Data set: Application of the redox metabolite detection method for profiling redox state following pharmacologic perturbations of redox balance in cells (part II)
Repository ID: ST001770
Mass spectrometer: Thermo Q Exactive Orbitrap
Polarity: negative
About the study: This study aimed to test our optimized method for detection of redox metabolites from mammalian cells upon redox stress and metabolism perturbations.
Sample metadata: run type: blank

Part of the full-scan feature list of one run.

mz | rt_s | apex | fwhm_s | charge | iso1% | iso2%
376.861 | 557 | 5.7e4 | 29 | - | - | -
214.934 | 557 | 3.5e4 | 20 | - | - | -
227.129 | 557 | 3.4e4 | 19 | - | - | -
96.977 | 559 | 6.7e4 | 7 | - | - | -
115.004 | 559 | 6.2e4 | 72 | - | - | -
155.072 | 559 | 3.7e4 | 245 | - | - | -
145.087 | 559 | 3.2e4 | 22 | - | - | -
328.926 | 560 | 1.3e5 | 225 | - | - | -
165.019 | 561 | 9.6e6 | 125 | - | - | -
121.030 | 561 | 3.7e6 | 20 | 1 | 8 | -
94.981 | 561 | 2.0e6 | 164 | - | - | -
172.958 | 561 | 3.3e5 | 26 | - | - | -
138.020 | 561 | 1.1e5 | 61 | - | - | -
167.023 | 561 | 7.9e4 | 59 | - | - | -
294.135 | 561 | 5.8e4 | 74 | - | - | -
99.045 | 561 | 4.5e4 | 17 | - | - | -
249.997 | 561 | 4.1e4 | 12 | - | - | -
406.903 | 563 | 9.4e4 | 21 | - | - | -
154.948 | 563 | 9.3e4 | 17 | - | - | -
314.886 | 563 | 6.9e4 | 29 | - | - | -
96.978 | 563 | 6.7e4 | 9 | - | - | -
224.083 | 563 | 6.3e4 | 7 | - | - | -
330.922 | 563 | 4.8e4 | 22 | - | - | -
252.944 | 563 | 4.7e4 | 59 | - | - | -
174.966 | 563 | 4.3e4 | 15 | - | - | -
354.879 | 564 | 4.8e4 | 26 | - | - | -
166.023 | 565 | 8.6e5 | 122 | - | - | -
137.941 | 565 | 3.5e4 | 127 | - | - | -
328.880 | 567 | 1.3e5 | 316 | - | - | -
173.958 | 567 | 3.6e4 | 24 | - | - | -
232.925 | 567 | 3.2e4 | 18 | - | - | -
288.887 | 570 | 7.5e4 | 109 | - | - | -
172.977 | 572 | 4.2e4 | 160 | - | - | -
100.986 | 574 | 3.3e5 | 9 | - | - | -
292.966 | 574 | 3.4e4 | 25 | - | - | -
129.092 | 576 | 1.7e5 | 602 | - | - | -
181.014 | 576 | 6.8e4 | 103 | - | - | -
91.022 | 578 | 6.4e5 | 13 | - | - | -
73.030 | 578 | 4.0e5 | 9 | - | - | -
96.977 | 578 | 4.7e4 | 7 | - | - | -
121.030 | 581 | 3.1e6 | 59 | - | - | -
156.943 | 581 | 3.5e5 | 208 | - | - | -
286.923 | 581 | 6.8e4 | 72 | - | - | -
247.912 | 581 | 5.1e4 | 10 | - | - | -
194.082 | 581 | 3.7e4 | 13 | - | - | -
181.959 | 583 | 3.5e4 | 59 | - | - | -
346.878 | 585 | 7.3e4 | 103 | - | - | -
115.076 | 587 | 3.5e5 | 190 | - | - | -
90.971 | 587 | 3.3e5 | 48 | - | - | -
166.051 | 587 | 3.2e4 | 11 | - | - | -
74.994 | 589 | 1.6e5 | 144 | - | - | -
165.012 | 589 | 4.7e4 | 26 | - | - | -
76.991 | 589 | 3.5e4 | 41 | - | - | -
304.921 | 589 | 3.2e4 | 20 | - | - | -
418.867 | 593 | 3.9e4 | 18 | - | - | -
148.962 | 596 | 6.6e4 | 214 | - | - | -
238.949 | 596 | 5.5e4 | 74 | 1 | 24 | -
145.124 | 596 | 3.4e4 | 225 | - | - | -
256.891 | 598 | 6.4e4 | 39 | - | - | -
352.895 | 599 | 5.8e4 | 160 | - | - | -
188.955 | 600 | 6.0e4 | 155 | - | - | -
154.088 | 600 | 3.5e4 | 68 | - | - | -
214.934 | 600 | 3.2e4 | 101 | - | - | -
90.971 | 602 | 3.4e5 | 9 | - | - | -
180.958 | 605 | 2.2e5 | 251 | - | - | -
161.046 | 605 | 4.9e4 | 311 | - | - | -
142.963 | 605 | 3.5e4 | 46 | - | - | -
91.022 | 607 | 6.5e5 | 9 | - | - | -
246.930 | 607 | 2.0e5 | 200 | - | - | -
182.956 | 607 | 3.9e4 | 144 | - | - | -
225.150 | 607 | 3.7e4 | 7 | - | - | -
132.984 | 607 | 3.4e4 | 129 | - | - | -
206.938 | 609 | 7.4e4 | 166 | - | - | -
147.030 | 609 | 6.6e4 | 83 | - | - | -
280.906 | 611 | 9.0e4 | 87 | - | - | -
434.844 | 611 | 4.5e4 | 12 | - | - | -
143.108 | 616 | 6.2e5 | 127 | - | - | -
91.022 | 616 | 6.2e5 | 31 | - | - | -
156.943 | 616 | 3.6e5 | 68 | - | - | -
90.971 | 618 | 3.5e5 | 15 | - | - | -
248.928 | 618 | 4.2e4 | 25 | - | - | -
140.966 | 620 | 1.7e5 | 265 | - | - | -
312.902 | 622 | 7.9e4 | 151 | - | - | -
247.931 | 626 | 3.3e4 | 4 | - | - | -
122.968 | 633 | 3.1e5 | 31 | - | - | -
76.970 | 635 | 1.2e5 | 234 | - | - | -
131.926 | 635 | 3.6e4 | 251 | - | - | -
135.030 | 635 | 3.3e4 | 24 | - | - | -
74.994 | 640 | 1.5e5 | 208 | - | - | -
96.977 | 640 | 3.8e4 | 11 | - | - | -
141.056 | 640 | 3.3e4 | 28 | - | - | -
154.960 | 642 | 6.8e4 | 70 | - | - | -
103.004 | 646 | 3.4e4 | 57 | - | - | -
91.022 | 648 | 6.2e5 | 44 | - | - | -
101.061 | 648 | 1.8e5 | 37 | - | - | -
121.030 | 651 | 1.5e6 | 46 | - | - | -
96.977 | 651 | 3.6e4 | 7 | - | - | -
132.868 | 651 | 3.3e4 | 53 | - | - | -
279.233 | 666 | 4.8e4 | 4 | - | - | -
282.906 | 666 | 3.4e4 | 7 | - | - | -
